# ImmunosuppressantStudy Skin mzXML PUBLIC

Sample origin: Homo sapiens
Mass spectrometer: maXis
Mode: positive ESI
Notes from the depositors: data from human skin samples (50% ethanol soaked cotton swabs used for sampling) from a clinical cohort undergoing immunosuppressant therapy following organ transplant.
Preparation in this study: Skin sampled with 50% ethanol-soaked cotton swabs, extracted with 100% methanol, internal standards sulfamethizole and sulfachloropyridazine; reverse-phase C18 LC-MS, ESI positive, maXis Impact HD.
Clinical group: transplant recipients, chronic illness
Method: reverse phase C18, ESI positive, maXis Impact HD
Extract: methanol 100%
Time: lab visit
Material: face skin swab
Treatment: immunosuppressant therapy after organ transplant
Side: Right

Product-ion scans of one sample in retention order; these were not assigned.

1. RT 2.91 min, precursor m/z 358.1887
moz=105.0689 intensity=13
moz=110.0389 intensity=10
moz=121.0632 intensity=14
moz=122.0368 intensity=14
moz=123.0426 intensity=14
moz=137.0582 intensity=11
moz=138.0305 intensity=11
moz=138.0656 intensity=10
moz=140.0427 intensity=17
moz=147.0426 intensity=11
moz=167.0689 intensity=15
moz=181.0491 intensity=100
moz=182.0710 intensity=10
moz=183.1034 intensity=10
moz=189.0885 intensity=13
moz=199.0654 intensity=11
moz=221.0610 intensity=14
moz=256.1449 intensity=11
moz=283.0974 intensity=10
moz=284.1268 intensity=10
moz=285.1130 intensity=11
moz=286.1214 intensity=15

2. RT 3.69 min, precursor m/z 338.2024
moz=83.0458 intensity=17
moz=95.0486 intensity=17
moz=109.0669 intensity=18
moz=119.0493 intensity=18
moz=119.0876 intensity=18
moz=128.9865 intensity=18
moz=131.0847 intensity=23
moz=137.0839 intensity=17
moz=139.0713 intensity=18
moz=141.0790 intensity=19
moz=150.1060 intensity=17
moz=151.0713 intensity=22
moz=163.0741 intensity=21
moz=171.0321 intensity=19
moz=174.0868 intensity=21
moz=180.1726 intensity=17
moz=201.1595 intensity=24
moz=207.1317 intensity=18
moz=209.1226 intensity=19
moz=211.0720 intensity=21
moz=239.1001 intensity=30
moz=338.2019 intensity=100

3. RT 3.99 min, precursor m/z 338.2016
moz=95.0522 intensity=29
moz=109.0651 intensity=33
moz=114.0970 intensity=27
moz=119.0485 intensity=26
moz=135.0519 intensity=35
moz=141.0462 intensity=26
moz=147.0807 intensity=30
moz=148.1186 intensity=28
moz=151.1136 intensity=31
moz=158.0676 intensity=29
moz=172.0362 intensity=27
moz=175.1058 intensity=48
moz=185.1288 intensity=31
moz=192.1398 intensity=28
moz=196.0927 intensity=29
moz=203.1073 intensity=34
moz=248.1636 intensity=26
moz=249.1422 intensity=63
moz=285.1279 intensity=31
moz=291.1620 intensity=44
moz=336.1886 intensity=40
moz=338.2012 intensity=100

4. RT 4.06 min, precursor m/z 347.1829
moz=95.0838 intensity=33
moz=100.0462 intensity=34
moz=107.0832 intensity=34
moz=141.0579 intensity=31
moz=143.0891 intensity=41
moz=157.1047 intensity=31
moz=159.0806 intensity=46
moz=163.0739 intensity=31
moz=181.0464 intensity=51
moz=200.9559 intensity=39
moz=203.0703 intensity=37
moz=203.0913 intensity=34
moz=208.0659 intensity=32
moz=217.1374 intensity=37
moz=229.0778 intensity=31
moz=241.0839 intensity=32
moz=249.0960 intensity=32
moz=249.1448 intensity=39
moz=279.0605 intensity=31
moz=293.2050 intensity=33
moz=345.1713 intensity=43
moz=347.1808 intensity=100

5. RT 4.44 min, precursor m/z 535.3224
moz=123.0801 intensity=6
moz=133.1043 intensity=10
moz=149.0562 intensity=6
moz=149.1325 intensity=6
moz=175.0742 intensity=6
moz=179.1022 intensity=7
moz=184.0730 intensity=6
moz=185.0811 intensity=6
moz=227.1285 intensity=7
moz=267.1590 intensity=8
moz=335.1758 intensity=8
moz=364.1915 intensity=6
moz=394.2319 intensity=6
moz=419.2411 intensity=8
moz=435.2486 intensity=7
moz=475.2553 intensity=6
moz=519.3226 intensity=8
moz=532.2351 intensity=6
moz=532.2930 intensity=7
moz=533.2172 intensity=7
moz=533.3053 intensity=48
moz=535.3218 intensity=100

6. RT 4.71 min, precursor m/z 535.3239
moz=135.0838 intensity=11
moz=145.0296 intensity=9
moz=151.1112 intensity=10
moz=165.0928 intensity=13
moz=184.0746 intensity=31
moz=219.0994 intensity=10
moz=233.1174 intensity=9
moz=249.1444 intensity=18
moz=251.1259 intensity=13
moz=267.1559 intensity=10
moz=291.1585 intensity=10
moz=319.1528 intensity=10
moz=335.1866 intensity=14
moz=377.1956 intensity=9
moz=393.2258 intensity=21
moz=419.2394 intensity=30
moz=420.2493 intensity=9
moz=433.2558 intensity=10
moz=477.2820 intensity=17
moz=517.3094 intensity=9
moz=533.3089 intensity=63
moz=535.3228 intensity=100

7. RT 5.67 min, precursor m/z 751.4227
moz=109.1020 intensity=16
moz=125.0947 intensity=9
moz=165.0876 intensity=8
moz=173.1205 intensity=9
moz=189.1083 intensity=13
moz=211.1331 intensity=9
moz=213.1132 intensity=10
moz=227.1248 intensity=12
moz=251.1227 intensity=12
moz=275.2007 intensity=9
moz=335.1883 intensity=9
moz=343.1916 intensity=8
moz=351.2167 intensity=12
moz=436.2376 intensity=8
moz=575.2780 intensity=9
moz=577.3406 intensity=12
moz=578.3246 intensity=9
moz=748.4026 intensity=12
moz=748.4537 intensity=10
moz=749.4085 intensity=46
moz=749.4769 intensity=17
moz=751.4233 intensity=100

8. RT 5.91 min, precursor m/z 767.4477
moz=125.0948 intensity=18
moz=147.0813 intensity=10
moz=161.0965 intensity=9
moz=184.0703 intensity=13
moz=189.1118 intensity=10
moz=191.1072 intensity=17
moz=195.0993 intensity=9
moz=227.1294 intensity=15
moz=276.2038 intensity=8
moz=294.2131 intensity=10
moz=325.1790 intensity=9
moz=351.2088 intensity=8
moz=381.1827 intensity=8
moz=403.2187 intensity=9
moz=453.2506 intensity=9
moz=505.3039 intensity=9
moz=577.3418 intensity=16
moz=579.3458 intensity=11
moz=751.4327 intensity=9
moz=764.4290 intensity=9
moz=765.4330 intensity=100
moz=767.4467 intensity=58

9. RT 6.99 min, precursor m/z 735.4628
moz=181.1209 intensity=7
moz=184.0732 intensity=14
moz=189.0907 intensity=9
moz=189.1113 intensity=10
moz=227.1275 intensity=15
moz=229.1387 intensity=6
moz=245.1422 intensity=6
moz=253.1735 intensity=7
moz=292.1992 intensity=7
moz=321.2385 intensity=10
moz=435.1979 intensity=7
moz=437.2101 intensity=8
moz=507.3694 intensity=8
moz=547.3585 intensity=19
moz=549.3698 intensity=10
moz=561.3360 intensity=8
moz=717.4536 intensity=8
moz=718.4576 intensity=7
moz=731.4482 intensity=9
moz=732.4429 intensity=12
moz=733.4540 intensity=51
moz=735.4630 intensity=100

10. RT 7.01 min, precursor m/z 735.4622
moz=107.0874 intensity=7
moz=171.1046 intensity=7
moz=183.1027 intensity=8
moz=184.0736 intensity=7
moz=209.1570 intensity=8
moz=211.0980 intensity=8
moz=227.1272 intensity=15
moz=229.1607 intensity=7
moz=267.1640 intensity=7
moz=312.3658 intensity=6
moz=321.2408 intensity=6
moz=421.2213 intensity=7
moz=437.2131 intensity=11
moz=477.3572 intensity=7
moz=545.3430 intensity=9
moz=547.3655 intensity=19
moz=548.3667 intensity=7
moz=717.4533 intensity=12
moz=732.4529 intensity=6
moz=732.4680 intensity=7
moz=733.4440 intensity=40
moz=735.4656 intensity=100

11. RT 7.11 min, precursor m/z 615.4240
moz=105.0741 intensity=6
moz=133.0875 intensity=6
moz=137.1343 intensity=8
moz=171.1079 intensity=6
moz=189.1142 intensity=6
moz=200.1551 intensity=7
moz=215.1788 intensity=6
moz=227.1283 intensity=13
moz=239.0876 intensity=6
moz=293.2076 intensity=6
moz=303.1973 intensity=15
moz=317.1723 intensity=7
moz=317.2307 intensity=6
moz=319.2257 intensity=7
moz=322.2757 intensity=6
moz=391.2706 intensity=6
moz=425.3441 intensity=9
moz=426.3507 intensity=7
moz=501.3219 intensity=6
moz=613.3412 intensity=7
moz=613.3992 intensity=8
moz=615.4200 intensity=100

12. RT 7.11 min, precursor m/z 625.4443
moz=95.0852 intensity=4
moz=121.0642 intensity=4
moz=137.1328 intensity=5
moz=159.1172 intensity=5
moz=189.1253 intensity=5
moz=229.1571 intensity=6
moz=241.1588 intensity=4
moz=295.1893 intensity=5
moz=393.9685 intensity=4
moz=395.3672 intensity=4
moz=419.3328 intensity=7
moz=437.3396 intensity=6
moz=475.9925 intensity=4
moz=477.9917 intensity=11
moz=478.9874 intensity=4
moz=540.0035 intensity=14
moz=541.0073 intensity=5
moz=558.0178 intensity=7
moz=622.0289 intensity=100
moz=623.0312 intensity=46
moz=623.3934 intensity=4
moz=623.4461 intensity=4

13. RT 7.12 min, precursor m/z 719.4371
moz=119.0832 intensity=6
moz=125.0939 intensity=12
moz=184.0701 intensity=9
moz=209.1173 intensity=7
moz=227.1275 intensity=13
moz=228.1272 intensity=5
moz=319.2249 intensity=9
moz=337.1986 intensity=6
moz=365.2007 intensity=6
moz=392.2534 intensity=6
moz=395.3120 intensity=6
moz=417.2228 intensity=7
moz=419.2354 intensity=10
moz=423.1944 intensity=10
moz=424.1849 intensity=6
moz=437.2220 intensity=6
moz=529.2919 intensity=6
moz=531.3328 intensity=9
moz=545.3436 intensity=12
moz=716.4330 intensity=6
moz=717.4384 intensity=30
moz=719.4388 intensity=100

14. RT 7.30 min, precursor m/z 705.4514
moz=111.0794 intensity=8
moz=121.1007 intensity=9
moz=123.0780 intensity=10
moz=125.0976 intensity=15
moz=151.1134 intensity=9
moz=167.1110 intensity=11
moz=184.0749 intensity=14
moz=193.1211 intensity=13
moz=205.1246 intensity=8
moz=227.1272 intensity=15
moz=275.2012 intensity=11
moz=319.2275 intensity=11
moz=349.2734 intensity=11
moz=361.2434 intensity=7
moz=405.2450 intensity=9
moz=409.2212 intensity=9
moz=491.2978 intensity=7
moz=517.3439 intensity=12
moz=533.3907 intensity=8
moz=702.4731 intensity=10
moz=703.4574 intensity=42
moz=705.4541 intensity=100

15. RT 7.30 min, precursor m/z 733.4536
moz=147.0813 intensity=10
moz=189.1121 intensity=14
moz=211.1492 intensity=10
moz=227.1299 intensity=18
moz=229.1458 intensity=11
moz=257.1531 intensity=10
moz=261.2151 intensity=9
moz=313.2734 intensity=11
moz=320.2255 intensity=10
moz=397.2155 intensity=11
moz=417.2118 intensity=10
moz=429.3017 intensity=10
moz=437.2144 intensity=15
moz=438.2144 intensity=10
moz=509.3786 intensity=14
moz=535.3660 intensity=13
moz=545.3483 intensity=22
moz=546.3433 intensity=13
moz=547.3651 intensity=10
moz=647.4109 intensity=10
moz=731.4676 intensity=45
moz=733.4498 intensity=100

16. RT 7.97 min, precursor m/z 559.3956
moz=93.0695 intensity=12
moz=109.0995 intensity=13
moz=111.0823 intensity=12
moz=151.1446 intensity=11
moz=171.1049 intensity=15
moz=233.1136 intensity=32
moz=234.1199 intensity=12
moz=249.1097 intensity=53
moz=250.1141 intensity=12
moz=261.1480 intensity=26
moz=263.1609 intensity=100
moz=264.1678 intensity=13
moz=305.1393 intensity=27
moz=307.1897 intensity=12
moz=313.2711 intensity=12
moz=319.2209 intensity=24
moz=320.2361 intensity=15
moz=349.2725 intensity=12
moz=350.2767 intensity=15
moz=354.3085 intensity=13
moz=557.3957 intensity=23
moz=559.3939 intensity=74

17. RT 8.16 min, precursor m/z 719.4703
moz=184.0720 intensity=4
moz=189.1145 intensity=4
moz=211.0945 intensity=13
moz=212.0956 intensity=3
moz=227.1289 intensity=6
moz=249.1125 intensity=4
moz=267.1206 intensity=3
moz=416.2433 intensity=3
moz=417.2184 intensity=3
moz=435.2366 intensity=4
moz=437.2150 intensity=11
moz=438.2144 intensity=4
moz=447.2642 intensity=2
moz=477.3643 intensity=3
moz=509.3782 intensity=4
moz=531.3646 intensity=19
moz=532.3677 intensity=5
moz=533.3730 intensity=3
moz=681.4881 intensity=2
moz=716.5097 intensity=2
moz=717.4858 intensity=11
moz=719.4716 intensity=100

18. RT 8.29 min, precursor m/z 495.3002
moz=81.0705 intensity=6
moz=101.0492 intensity=5
moz=111.0838 intensity=7
moz=133.0667 intensity=5
moz=155.1073 intensity=5
moz=165.1277 intensity=5
moz=175.0795 intensity=6
moz=175.1454 intensity=5
moz=191.1116 intensity=5
moz=209.1140 intensity=13
moz=235.1290 intensity=7
moz=236.1366 intensity=6
moz=262.0849 intensity=5
moz=310.1197 intensity=5
moz=352.2389 intensity=5
moz=369.2393 intensity=6
moz=393.2508 intensity=6
moz=397.3170 intensity=5
moz=492.3728 intensity=11
moz=493.3541 intensity=6
moz=493.3771 intensity=12
moz=495.2992 intensity=100

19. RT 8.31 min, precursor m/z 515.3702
moz=95.0482 intensity=3
moz=105.0668 intensity=3
moz=111.0810 intensity=3
moz=119.0869 intensity=5
moz=139.0742 intensity=4
moz=143.0828 intensity=4
moz=151.0789 intensity=4
moz=160.0996 intensity=3
moz=175.1228 intensity=3
moz=177.1261 intensity=3
moz=203.1307 intensity=4
moz=231.0998 intensity=3
moz=233.1142 intensity=100
moz=234.1179 intensity=10
moz=235.1290 intensity=7
moz=251.1237 intensity=6
moz=259.1507 intensity=5
moz=261.1462 intensity=67
moz=262.1501 intensity=10
moz=313.2759 intensity=6
moz=513.4152 intensity=3
moz=515.3687 intensity=15

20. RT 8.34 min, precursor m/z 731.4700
moz=95.0837 intensity=9
moz=115.0728 intensity=6
moz=135.1158 intensity=10
moz=165.0981 intensity=6
moz=183.1005 intensity=5
moz=209.1168 intensity=5
moz=221.1165 intensity=7
moz=227.1286 intensity=11
moz=249.1106 intensity=23
moz=390.2482 intensity=8
moz=401.2260 intensity=7
moz=431.2769 intensity=9
moz=449.2026 intensity=6
moz=475.2274 intensity=7
moz=478.3572 intensity=5
moz=505.3511 intensity=5
moz=533.3853 intensity=7
moz=544.3716 intensity=6
moz=728.4974 intensity=6
moz=729.4857 intensity=16
moz=729.5175 intensity=11
moz=731.4700 intensity=100

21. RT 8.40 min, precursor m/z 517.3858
moz=79.0537 intensity=2
moz=95.0415 intensity=2
moz=95.0881 intensity=2
moz=109.0647 intensity=3
moz=111.0805 intensity=2
moz=120.0894 intensity=2
moz=145.0955 intensity=2
moz=161.1286 intensity=2
moz=234.1120 intensity=2
moz=235.1305 intensity=6
moz=236.1336 intensity=2
moz=259.1280 intensity=2
moz=261.1460 intensity=100
moz=262.1498 intensity=22
moz=263.1600 intensity=4
moz=265.1436 intensity=2
moz=339.1982 intensity=2
moz=345.2843 intensity=2
moz=514.5295 intensity=5
moz=515.3646 intensity=6
moz=515.5385 intensity=5
moz=517.3873 intensity=29

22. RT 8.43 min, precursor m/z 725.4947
moz=87.0440 intensity=100
moz=126.1009 intensity=20
moz=145.0893 intensity=27
moz=151.1143 intensity=22
moz=153.0940 intensity=21
moz=161.0990 intensity=29
moz=177.1275 intensity=22
moz=194.1296 intensity=23
moz=212.0963 intensity=23
moz=227.1278 intensity=77
moz=291.2186 intensity=21
moz=399.2346 intensity=26
moz=401.2305 intensity=77
moz=402.2409 intensity=35
moz=403.2510 intensity=23
moz=429.2588 intensity=28
moz=431.2130 intensity=21
moz=495.2691 intensity=33
moz=685.4327 intensity=39
moz=722.4990 intensity=29
moz=723.4951 intensity=69
moz=725.4935 intensity=42

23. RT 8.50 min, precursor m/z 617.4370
moz=107.0833 intensity=4
moz=119.0847 intensity=5
moz=153.0887 intensity=5
moz=227.1309 intensity=8
moz=261.1492 intensity=8
moz=263.1310 intensity=4
moz=317.1705 intensity=6
moz=327.2591 intensity=5
moz=333.1679 intensity=21
moz=334.1686 intensity=7
moz=335.1852 intensity=8
moz=361.1987 intensity=20
moz=362.1992 intensity=12
moz=393.2859 intensity=4
moz=393.9695 intensity=5
moz=428.3503 intensity=4
moz=477.3515 intensity=7
moz=478.3536 intensity=5
moz=540.0114 intensity=5
moz=614.4488 intensity=7
moz=615.4231 intensity=56
moz=617.4376 intensity=100

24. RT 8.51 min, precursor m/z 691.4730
moz=105.0680 intensity=9
moz=183.0988 intensity=10
moz=211.0948 intensity=8
moz=237.1078 intensity=9
moz=293.1744 intensity=10
moz=361.2356 intensity=8
moz=363.2116 intensity=9
moz=407.2357 intensity=10
moz=419.2379 intensity=9
moz=431.2768 intensity=10
moz=432.2851 intensity=14
moz=433.2170 intensity=19
moz=435.2333 intensity=13
moz=439.3081 intensity=10
moz=477.3470 intensity=9
moz=483.3604 intensity=9
moz=507.3640 intensity=10
moz=545.4193 intensity=9
moz=573.3857 intensity=10
moz=688.4960 intensity=11
moz=689.4695 intensity=98
moz=691.4763 intensity=100

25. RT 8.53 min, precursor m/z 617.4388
moz=97.0685 intensity=5
moz=105.0659 intensity=6
moz=133.0982 intensity=6
moz=149.1291 intensity=5
moz=233.1159 intensity=7
moz=251.1254 intensity=5
moz=261.1432 intensity=7
moz=315.1559 intensity=5
moz=319.1895 intensity=5
moz=333.1667 intensity=26
moz=334.1724 intensity=14
moz=335.1859 intensity=11
moz=359.1819 intensity=8
moz=361.1982 intensity=25
moz=362.2037 intensity=7
moz=363.2118 intensity=6
moz=411.3622 intensity=5
moz=427.3467 intensity=4
moz=540.0102 intensity=6
moz=614.4066 intensity=5
moz=615.4200 intensity=28
moz=617.4382 intensity=100

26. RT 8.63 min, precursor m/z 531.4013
moz=83.0853 intensity=3
moz=109.0625 intensity=3
moz=111.0810 intensity=3
moz=113.0579 intensity=3
moz=135.0804 intensity=4
moz=149.0986 intensity=4
moz=151.1131 intensity=5
moz=165.9450 intensity=3
moz=175.1100 intensity=7
moz=193.1006 intensity=4
moz=193.1209 intensity=9
moz=194.1286 intensity=3
moz=233.1163 intensity=5
moz=261.1483 intensity=4
moz=275.1617 intensity=100
moz=276.1352 intensity=4
moz=276.1636 intensity=19
moz=277.1763 intensity=3
moz=528.3702 intensity=3
moz=529.3392 intensity=3
moz=529.3947 intensity=6
moz=531.3997 intensity=18

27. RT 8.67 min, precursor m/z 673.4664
moz=157.1242 intensity=6
moz=177.1183 intensity=6
moz=195.1004 intensity=6
moz=249.1496 intensity=5
moz=261.1455 intensity=5
moz=290.1501 intensity=5
moz=317.1731 intensity=18
moz=347.2177 intensity=19
moz=348.2156 intensity=9
moz=361.2357 intensity=5
moz=391.2002 intensity=6
moz=391.2434 intensity=9
moz=393.2645 intensity=8
moz=399.2201 intensity=6
moz=411.3622 intensity=6
moz=415.2144 intensity=13
moz=417.2251 intensity=40
moz=418.2291 intensity=7
moz=419.2412 intensity=7
moz=515.3735 intensity=5
moz=671.4556 intensity=17
moz=673.4641 intensity=100

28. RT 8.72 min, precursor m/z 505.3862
moz=93.0695 intensity=2
moz=97.0595 intensity=2
moz=119.0850 intensity=2
moz=139.0712 intensity=2
moz=139.1135 intensity=2
moz=153.1097 intensity=2
moz=159.0833 intensity=2
moz=223.0968 intensity=2
moz=249.1433 intensity=2
moz=282.3002 intensity=2
moz=298.3450 intensity=2
moz=335.2852 intensity=2
moz=347.2209 intensity=4
moz=417.3387 intensity=2
moz=421.2738 intensity=2
moz=447.2662 intensity=2
moz=457.2852 intensity=2
moz=487.1113 intensity=2
moz=503.2832 intensity=4
moz=503.3708 intensity=2
moz=505.3846 intensity=100

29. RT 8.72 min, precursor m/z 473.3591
moz=93.0683 intensity=8
moz=107.0831 intensity=5
moz=111.0791 intensity=11
moz=123.0823 intensity=9
moz=123.1155 intensity=5
moz=125.0955 intensity=4
moz=137.1195 intensity=5
moz=139.0430 intensity=5
moz=175.1480 intensity=5
moz=177.0945 intensity=5
moz=191.1051 intensity=70
moz=192.1096 intensity=14
moz=215.1379 intensity=5
moz=217.1258 intensity=6
moz=225.1569 intensity=5
moz=247.1795 intensity=5
moz=253.0436 intensity=7
moz=274.1952 intensity=5
moz=331.1918 intensity=6
moz=417.3283 intensity=3
moz=471.3288 intensity=5
moz=473.3596 intensity=100

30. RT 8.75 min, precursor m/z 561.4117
moz=81.0955 intensity=4
moz=133.0984 intensity=3
moz=135.0889 intensity=4
moz=193.1216 intensity=4
moz=217.0553 intensity=3
moz=249.1069 intensity=4
moz=271.2287 intensity=4
moz=275.1334 intensity=4
moz=277.1411 intensity=38
moz=278.1421 intensity=11
moz=279.1573 intensity=4
moz=280.1638 intensity=3
moz=282.2678 intensity=5
moz=298.3520 intensity=4
moz=305.1701 intensity=11
moz=306.1756 intensity=7
moz=405.3290 intensity=4
moz=477.3521 intensity=4
moz=517.3965 intensity=4
moz=559.3905 intensity=18
moz=559.5178 intensity=21
moz=561.4111 intensity=100

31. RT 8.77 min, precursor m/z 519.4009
moz=95.0822 intensity=4
moz=97.0677 intensity=4
moz=119.0897 intensity=4
moz=133.1010 intensity=9
moz=167.1064 intensity=4
moz=187.1240 intensity=4
moz=217.1205 intensity=6
moz=231.0970 intensity=6
moz=233.1150 intensity=30
moz=234.1174 intensity=6
moz=235.1304 intensity=100
moz=236.0365 intensity=4
moz=236.1329 intensity=24
moz=261.1453 intensity=5
moz=262.1447 intensity=4
moz=263.1526 intensity=5
moz=270.3195 intensity=4
moz=298.3516 intensity=6
moz=336.3542 intensity=4
moz=516.3683 intensity=6
moz=517.3850 intensity=16
moz=519.3997 intensity=18

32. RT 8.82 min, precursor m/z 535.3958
moz=135.0796 intensity=6
moz=137.0984 intensity=8
moz=137.1310 intensity=4
moz=151.0736 intensity=7
moz=161.1023 intensity=4
moz=167.1103 intensity=7
moz=179.1474 intensity=5
moz=201.1310 intensity=5
moz=209.1148 intensity=6
moz=237.1466 intensity=6
moz=263.2368 intensity=5
moz=281.2920 intensity=23
moz=282.2790 intensity=49
moz=283.2867 intensity=12
moz=299.3053 intensity=7
moz=311.2917 intensity=6
moz=313.3252 intensity=4
moz=475.2337 intensity=5
moz=489.3402 intensity=5
moz=532.3683 intensity=17
moz=533.3771 intensity=22
moz=535.3939 intensity=100

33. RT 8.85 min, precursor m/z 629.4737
moz=105.0700 intensity=5
moz=125.0965 intensity=6
moz=151.1115 intensity=5
moz=189.1673 intensity=8
moz=195.0602 intensity=6
moz=261.1486 intensity=6
moz=321.2360 intensity=5
moz=327.1963 intensity=6
moz=331.2188 intensity=5
moz=333.1677 intensity=5
moz=343.1838 intensity=12
moz=345.2025 intensity=100
moz=346.2077 intensity=14
moz=347.2147 intensity=12
moz=361.1995 intensity=6
moz=373.2351 intensity=5
moz=395.3699 intensity=5
moz=411.3594 intensity=9
moz=561.4206 intensity=10
moz=608.4955 intensity=6
moz=627.4568 intensity=15
moz=629.4724 intensity=68

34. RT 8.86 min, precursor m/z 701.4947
moz=137.0937 intensity=4
moz=151.1119 intensity=4
moz=183.1006 intensity=4
moz=261.1470 intensity=13
moz=289.1423 intensity=4
moz=303.1561 intensity=4
moz=317.1682 intensity=5
moz=399.2049 intensity=6
moz=415.2065 intensity=14
moz=417.2245 intensity=60
moz=418.2272 intensity=16
moz=419.1980 intensity=5
moz=419.2378 intensity=10
moz=443.2398 intensity=5
moz=443.3465 intensity=4
moz=445.2609 intensity=8
moz=449.2971 intensity=6
moz=545.4133 intensity=8
moz=546.4202 intensity=5
moz=698.4535 intensity=4
moz=699.4805 intensity=31
moz=701.4960 intensity=100

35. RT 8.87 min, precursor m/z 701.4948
moz=109.0634 intensity=5
moz=191.1412 intensity=5
moz=261.1468 intensity=16
moz=291.1584 intensity=5
moz=303.1573 intensity=7
moz=319.1853 intensity=6
moz=345.2068 intensity=5
moz=415.2068 intensity=14
moz=416.2148 intensity=9
moz=417.2246 intensity=91
moz=418.2283 intensity=27
moz=419.2370 intensity=14
moz=421.2514 intensity=7
moz=443.2465 intensity=6
moz=445.2563 intensity=9
moz=447.2687 intensity=7
moz=449.2910 intensity=10
moz=545.4233 intensity=9
moz=561.4232 intensity=5
moz=698.4552 intensity=8
moz=699.4800 intensity=56
moz=701.4947 intensity=100

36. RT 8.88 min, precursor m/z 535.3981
moz=87.0399 intensity=7
moz=95.0845 intensity=11
moz=97.0615 intensity=9
moz=105.0680 intensity=11
moz=139.0736 intensity=7
moz=161.0997 intensity=19
moz=162.1015 intensity=10
moz=189.0917 intensity=30
moz=223.1306 intensity=100
moz=224.1348 intensity=14
moz=233.0783 intensity=7
moz=234.1208 intensity=15
moz=235.0648 intensity=7
moz=235.1302 intensity=21
moz=249.1432 intensity=10
moz=282.2784 intensity=36
moz=289.1672 intensity=6
moz=299.3059 intensity=11
moz=506.3836 intensity=7
moz=532.4153 intensity=7
moz=533.4158 intensity=40
moz=535.3940 intensity=69

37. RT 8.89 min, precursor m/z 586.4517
moz=123.0802 intensity=8
moz=151.0714 intensity=5
moz=151.1154 intensity=5
moz=155.1062 intensity=5
moz=209.1173 intensity=6
moz=277.1457 intensity=6
moz=279.1613 intensity=5
moz=301.1422 intensity=21
moz=301.1795 intensity=12
moz=302.1462 intensity=5
moz=303.1582 intensity=12
moz=304.1599 intensity=7
moz=305.1698 intensity=11
moz=317.1747 intensity=9
moz=319.1881 intensity=20
moz=327.1914 intensity=7
moz=329.2108 intensity=28
moz=330.2147 intensity=13
moz=371.2408 intensity=5
moz=397.3493 intensity=6
moz=411.3618 intensity=100
moz=412.3633 intensity=29

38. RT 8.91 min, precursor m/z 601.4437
moz=111.0829 intensity=5
moz=183.0974 intensity=5
moz=217.1231 intensity=5
moz=233.1131 intensity=6
moz=255.2359 intensity=4
moz=305.1741 intensity=5
moz=306.1870 intensity=4
moz=307.1914 intensity=5
moz=315.1573 intensity=30
moz=316.1589 intensity=8
moz=317.1730 intensity=100
moz=318.1758 intensity=19
moz=319.1882 intensity=27
moz=320.1892 intensity=6
moz=343.1858 intensity=6
moz=345.2062 intensity=17
moz=346.2062 intensity=9
moz=347.2175 intensity=8
moz=411.3639 intensity=5
moz=412.3654 intensity=10
moz=599.4256 intensity=36
moz=601.4406 intensity=54

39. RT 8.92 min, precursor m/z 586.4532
moz=109.1026 intensity=15
moz=139.0784 intensity=15
moz=277.1408 intensity=18
moz=300.1676 intensity=26
moz=301.1414 intensity=60
moz=301.1777 intensity=60
moz=302.1555 intensity=16
moz=302.1822 intensity=17
moz=303.1521 intensity=23
moz=304.1677 intensity=19
moz=305.1717 intensity=32
moz=317.1734 intensity=39
moz=318.1636 intensity=19
moz=319.1891 intensity=17
moz=329.2076 intensity=30
moz=330.2145 intensity=19
moz=411.3618 intensity=100
moz=412.3679 intensity=40
moz=443.3513 intensity=15
moz=583.4359 intensity=28
moz=584.4398 intensity=36
moz=586.4521 intensity=31

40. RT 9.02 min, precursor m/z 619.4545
moz=149.0953 intensity=3
moz=151.1115 intensity=5
moz=195.1015 intensity=3
moz=209.0755 intensity=3
moz=263.1620 intensity=4
moz=331.9587 intensity=3
moz=335.1852 intensity=6
moz=351.9575 intensity=3
moz=359.2246 intensity=3
moz=361.2014 intensity=4
moz=364.2228 intensity=3
moz=393.9705 intensity=4
moz=455.9869 intensity=5
moz=475.9942 intensity=8
moz=477.9846 intensity=10
moz=478.9946 intensity=3
moz=503.3673 intensity=4
moz=540.0088 intensity=10
moz=558.0164 intensity=11
moz=616.5726 intensity=4
moz=617.4397 intensity=27
moz=619.4539 intensity=100

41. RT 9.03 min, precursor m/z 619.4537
moz=211.0946 intensity=24
moz=307.1910 intensity=7
moz=311.9372 intensity=7
moz=331.9513 intensity=7
moz=335.1821 intensity=10
moz=353.9579 intensity=8
moz=361.1990 intensity=9
moz=361.2348 intensity=14
moz=363.2129 intensity=13
moz=393.9721 intensity=14
moz=411.3579 intensity=15
moz=413.9764 intensity=7
moz=415.9653 intensity=9
moz=433.3461 intensity=12
moz=457.9824 intensity=7
moz=477.9932 intensity=16
moz=540.0069 intensity=36
moz=558.0142 intensity=10
moz=616.4229 intensity=7
moz=617.4418 intensity=36
moz=617.4617 intensity=22
moz=619.4562 intensity=100

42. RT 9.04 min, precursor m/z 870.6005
moz=87.0434 intensity=82
moz=117.0909 intensity=86
moz=131.0324 intensity=32
moz=145.0858 intensity=28
moz=167.1059 intensity=37
moz=175.1311 intensity=45
moz=203.1272 intensity=100
moz=207.1391 intensity=29
moz=233.1744 intensity=53
moz=261.1685 intensity=65
moz=399.2346 intensity=38
moz=417.2438 intensity=38
moz=431.2818 intensity=31
moz=585.3485 intensity=29
moz=601.4536 intensity=45
moz=615.4280 intensity=41
moz=650.4195 intensity=35
moz=866.6649 intensity=30
moz=867.6013 intensity=28
moz=867.6462 intensity=31
moz=868.6084 intensity=67
moz=870.6100 intensity=78

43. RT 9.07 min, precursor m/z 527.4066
moz=95.0517 intensity=7
moz=95.0869 intensity=5
moz=107.0719 intensity=6
moz=115.0733 intensity=6
moz=131.0665 intensity=7
moz=137.0878 intensity=8
moz=141.0557 intensity=7
moz=145.0999 intensity=5
moz=159.1210 intensity=7
moz=217.1207 intensity=10
moz=243.1067 intensity=11
moz=243.1354 intensity=100
moz=244.1373 intensity=11
moz=245.1473 intensity=5
moz=246.1524 intensity=6
moz=459.0767 intensity=7
moz=525.3518 intensity=7
moz=525.4019 intensity=5
moz=527.4061 intensity=42

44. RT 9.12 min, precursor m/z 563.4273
moz=120.9223 intensity=2
moz=123.0271 intensity=2
moz=123.0447 intensity=3
moz=125.0943 intensity=2
moz=132.9908 intensity=2
moz=147.1095 intensity=2
moz=161.1293 intensity=2
moz=171.1153 intensity=2
moz=275.1602 intensity=3
moz=277.1326 intensity=2
moz=277.1730 intensity=2
moz=279.1527 intensity=3
moz=282.2747 intensity=4
moz=283.1306 intensity=2
moz=283.1715 intensity=2
moz=298.3429 intensity=2
moz=310.3015 intensity=3
moz=560.5676 intensity=2
moz=560.8302 intensity=2
moz=561.3250 intensity=4
moz=561.4143 intensity=3
moz=563.4272 intensity=100

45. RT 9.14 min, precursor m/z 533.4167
moz=121.1042 intensity=3
moz=123.0802 intensity=3
moz=163.1123 intensity=4
moz=168.1044 intensity=3
moz=170.1010 intensity=4
moz=170.1192 intensity=4
moz=205.1246 intensity=3
moz=206.1326 intensity=4
moz=249.1605 intensity=3
moz=251.1245 intensity=3
moz=259.1337 intensity=3
moz=263.1628 intensity=3
moz=265.2571 intensity=5
moz=269.0883 intensity=4
moz=279.1921 intensity=3
moz=282.2767 intensity=4
moz=296.2986 intensity=3
moz=335.2671 intensity=3
moz=367.1262 intensity=3
moz=531.3173 intensity=4
moz=531.4321 intensity=6
moz=533.4180 intensity=100

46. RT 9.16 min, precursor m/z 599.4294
moz=109.0626 intensity=6
moz=109.0998 intensity=6
moz=159.0760 intensity=8
moz=189.1074 intensity=6
moz=201.0861 intensity=6
moz=205.0845 intensity=6
moz=313.1421 intensity=7
moz=315.1578 intensity=18
moz=317.1710 intensity=47
moz=318.1752 intensity=9
moz=319.1866 intensity=25
moz=343.2199 intensity=11
moz=344.2343 intensity=5
moz=345.2018 intensity=17
moz=411.3601 intensity=11
moz=443.3510 intensity=100
moz=444.3492 intensity=35
moz=445.3525 intensity=7
moz=485.3631 intensity=30
moz=486.3628 intensity=12
moz=501.3907 intensity=9
moz=599.4249 intensity=26

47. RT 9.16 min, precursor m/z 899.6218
moz=87.0438 intensity=100
moz=88.0454 intensity=14
moz=117.0890 intensity=18
moz=145.0852 intensity=19
moz=175.1321 intensity=22
moz=203.1294 intensity=39
moz=233.1735 intensity=19
moz=261.1680 intensity=40
moz=335.1901 intensity=15
moz=341.1923 intensity=19
moz=351.2139 intensity=16
moz=517.3910 intensity=15
moz=613.4075 intensity=24
moz=615.4333 intensity=15
moz=645.3992 intensity=23
moz=645.4477 intensity=17
moz=649.4078 intensity=18
moz=767.5078 intensity=15
moz=881.5856 intensity=14
moz=896.6436 intensity=27
moz=897.6599 intensity=62
moz=899.6174 intensity=92

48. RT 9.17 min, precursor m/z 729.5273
moz=157.1254 intensity=7
moz=345.2035 intensity=6
moz=391.2460 intensity=8
moz=417.2242 intensity=18
moz=419.2399 intensity=20
moz=420.2406 intensity=9
moz=443.2410 intensity=10
moz=445.2607 intensity=21
moz=446.2593 intensity=11
moz=447.2702 intensity=19
moz=449.2809 intensity=8
moz=469.2943 intensity=7
moz=473.2882 intensity=18
moz=474.2928 intensity=9
moz=475.3027 intensity=12
moz=658.5303 intensity=6
moz=726.5399 intensity=15
moz=726.5928 intensity=14
moz=727.1614 intensity=7
moz=727.5137 intensity=43
moz=728.0012 intensity=10
moz=729.5286 intensity=100

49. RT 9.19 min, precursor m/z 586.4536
moz=109.0668 intensity=4
moz=125.0953 intensity=4
moz=149.0957 intensity=5
moz=209.1169 intensity=4
moz=249.1859 intensity=5
moz=275.1247 intensity=5
moz=277.1446 intensity=5
moz=301.1786 intensity=100
moz=302.1807 intensity=17
moz=303.1556 intensity=8
moz=303.1904 intensity=7
moz=304.1629 intensity=5
moz=304.1973 intensity=7
moz=305.1729 intensity=29
moz=327.2215 intensity=4
moz=329.2142 intensity=6
moz=331.1863 intensity=8
moz=347.2206 intensity=5
moz=397.3864 intensity=4
moz=583.4341 intensity=4
moz=584.4310 intensity=6
moz=586.4556 intensity=10

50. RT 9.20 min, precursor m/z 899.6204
moz=87.0427 intensity=66
moz=99.0805 intensity=18
moz=117.0916 intensity=17
moz=157.1236 intensity=24
moz=200.1228 intensity=19
moz=203.1273 intensity=59
moz=209.1521 intensity=15
moz=233.1746 intensity=18
moz=255.1549 intensity=15
moz=291.1539 intensity=14
moz=319.1979 intensity=15
moz=341.1948 intensity=19
moz=417.2506 intensity=20
moz=475.2911 intensity=15
moz=541.3856 intensity=15
moz=592.3696 intensity=15
moz=765.4933 intensity=24
moz=841.5940 intensity=17
moz=895.6646 intensity=30
moz=896.6454 intensity=30
moz=897.6681 intensity=71
moz=899.6213 intensity=100

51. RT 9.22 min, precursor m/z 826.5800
moz=84.0525 intensity=28
moz=191.1214 intensity=38
moz=207.1348 intensity=34
moz=227.1262 intensity=35
moz=259.1715 intensity=40
moz=261.1468 intensity=36
moz=345.2086 intensity=34
moz=375.2139 intensity=27
moz=377.1964 intensity=34
moz=417.2201 intensity=46
moz=461.2900 intensity=30
moz=473.2494 intensity=39
moz=485.2804 intensity=39
moz=517.2717 intensity=35
moz=542.3248 intensity=32
moz=545.3250 intensity=35
moz=569.3436 intensity=47
moz=571.3577 intensity=41
moz=823.5513 intensity=61
moz=824.5584 intensity=48
moz=824.6087 intensity=56
moz=826.5831 intensity=100

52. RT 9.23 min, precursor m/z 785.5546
moz=183.1044 intensity=5
moz=209.1199 intensity=6
moz=255.2345 intensity=21
moz=261.1457 intensity=7
moz=283.2578 intensity=5
moz=291.2165 intensity=7
moz=319.1870 intensity=9
moz=345.2051 intensity=20
moz=401.2333 intensity=7
moz=403.2448 intensity=8
moz=429.2633 intensity=6
moz=430.2710 intensity=5
moz=461.2884 intensity=5
moz=473.2808 intensity=5
moz=501.2813 intensity=43
moz=502.2840 intensity=26
moz=503.3010 intensity=14
moz=531.3220 intensity=5
moz=629.4783 intensity=13
moz=671.4987 intensity=5
moz=783.5375 intensity=25
moz=785.5536 intensity=100

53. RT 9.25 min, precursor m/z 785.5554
moz=121.0661 intensity=6
moz=125.0953 intensity=6
moz=181.1201 intensity=6
moz=207.1376 intensity=10
moz=233.1592 intensity=6
moz=345.2012 intensity=17
moz=427.2924 intensity=6
moz=457.3630 intensity=7
moz=485.2906 intensity=6
moz=499.2701 intensity=12
moz=500.2725 intensity=7
moz=501.2831 intensity=39
moz=502.2846 intensity=12
moz=503.2983 intensity=22
moz=504.2974 intensity=7
moz=505.3082 intensity=9
moz=527.3995 intensity=7
moz=529.3140 intensity=6
moz=529.3410 intensity=6
moz=630.4825 intensity=8
moz=783.5349 intensity=23
moz=785.5535 intensity=100

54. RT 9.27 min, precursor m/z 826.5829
moz=153.0865 intensity=60
moz=187.1540 intensity=48
moz=209.1166 intensity=62
moz=233.0781 intensity=49
moz=261.1429 intensity=53
moz=267.1630 intensity=47
moz=345.2035 intensity=59
moz=359.2323 intensity=52
moz=401.2291 intensity=57
moz=441.2659 intensity=54
moz=452.2859 intensity=46
moz=459.2726 intensity=55
moz=463.2587 intensity=46
moz=515.2617 intensity=49
moz=519.3738 intensity=75
moz=543.2859 intensity=70
moz=543.3209 intensity=49
moz=570.3472 intensity=48
moz=571.3625 intensity=100
moz=659.4578 intensity=81
moz=823.5557 intensity=76
moz=824.5646 intensity=69

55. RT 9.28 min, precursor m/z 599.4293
moz=151.1122 intensity=19
moz=179.1064 intensity=19
moz=205.0872 intensity=6
moz=279.1985 intensity=8
moz=285.2487 intensity=6
moz=299.1583 intensity=9
moz=315.1571 intensity=100
moz=316.1595 intensity=21
moz=317.1739 intensity=76
moz=318.1731 intensity=9
moz=319.1888 intensity=22
moz=343.1915 intensity=7
moz=345.2042 intensity=8
moz=345.2336 intensity=8
moz=347.1741 intensity=8
moz=347.2180 intensity=29
moz=443.3431 intensity=6
moz=501.3946 intensity=6
moz=533.4196 intensity=8
moz=597.4429 intensity=9
moz=597.4753 intensity=8
moz=599.4285 intensity=55

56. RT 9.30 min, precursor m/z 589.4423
moz=149.0974 intensity=4
moz=155.1020 intensity=3
moz=159.1132 intensity=4
moz=236.9674 intensity=3
moz=275.1272 intensity=4
moz=277.1431 intensity=4
moz=279.1517 intensity=9
moz=291.1649 intensity=5
moz=303.1554 intensity=4
moz=303.1963 intensity=18
moz=305.1706 intensity=12
moz=310.3080 intensity=4
moz=331.2226 intensity=7
moz=332.2299 intensity=4
moz=395.3666 intensity=6
moz=396.3725 intensity=5
moz=505.3423 intensity=3
moz=543.3627 intensity=3
moz=586.4340 intensity=5
moz=587.4299 intensity=7
moz=587.5418 intensity=5
moz=589.4415 intensity=100

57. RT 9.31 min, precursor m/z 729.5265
moz=261.1483 intensity=28
moz=262.1508 intensity=9
moz=289.1710 intensity=6
moz=301.1711 intensity=9
moz=319.1896 intensity=7
moz=361.2315 intensity=6
moz=415.2097 intensity=7
moz=417.2246 intensity=44
moz=418.2299 intensity=7
moz=419.2411 intensity=7
moz=431.2782 intensity=7
moz=443.2432 intensity=10
moz=445.2581 intensity=27
moz=446.2610 intensity=12
moz=447.2711 intensity=26
moz=448.2738 intensity=6
moz=473.2907 intensity=10
moz=573.4426 intensity=9
moz=615.4615 intensity=7
moz=727.5075 intensity=28
moz=727.5955 intensity=7
moz=729.5273 intensity=100

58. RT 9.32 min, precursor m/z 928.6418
moz=87.0428 intensity=74
moz=117.0908 intensity=33
moz=145.0894 intensity=20
moz=161.0963 intensity=18
moz=191.1014 intensity=18
moz=203.1250 intensity=52
moz=261.1721 intensity=28
moz=319.1890 intensity=18
moz=333.1992 intensity=22
moz=341.1924 intensity=21
moz=349.2024 intensity=33
moz=351.2103 intensity=26
moz=401.2327 intensity=18
moz=417.2441 intensity=24
moz=451.2675 intensity=19
moz=533.3339 intensity=18
moz=643.4825 intensity=21
moz=645.3929 intensity=22
moz=815.5882 intensity=21
moz=925.6505 intensity=64
moz=926.6423 intensity=60
moz=928.6506 intensity=100

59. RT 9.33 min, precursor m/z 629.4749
moz=113.0555 intensity=7
moz=151.1134 intensity=5
moz=249.1423 intensity=5
moz=301.1758 intensity=6
moz=315.1526 intensity=12
moz=317.1728 intensity=100
moz=318.1745 intensity=21
moz=319.1832 intensity=8
moz=337.2715 intensity=6
moz=343.1896 intensity=15
moz=344.1873 intensity=8
moz=345.2027 intensity=50
moz=346.2060 intensity=16
moz=347.2182 intensity=94
moz=348.2225 intensity=21
moz=373.2385 intensity=22
moz=374.2384 intensity=8
moz=375.2510 intensity=5
moz=559.4315 intensity=6
moz=626.4698 intensity=6
moz=627.4561 intensity=22
moz=629.4731 intensity=52

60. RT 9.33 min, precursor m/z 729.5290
moz=124.0873 intensity=5
moz=193.0813 intensity=5
moz=261.1445 intensity=12
moz=289.1399 intensity=5
moz=361.2320 intensity=5
moz=415.2123 intensity=12
moz=417.2261 intensity=20
moz=418.2297 intensity=8
moz=419.2377 intensity=5
moz=443.2393 intensity=8
moz=445.2562 intensity=26
moz=446.2595 intensity=7
moz=447.2668 intensity=16
moz=449.2871 intensity=8
moz=473.2874 intensity=11
moz=559.4268 intensity=6
moz=573.4388 intensity=5
moz=574.4493 intensity=5
moz=726.5275 intensity=5
moz=727.5126 intensity=26
moz=727.9678 intensity=6
moz=729.5229 intensity=100
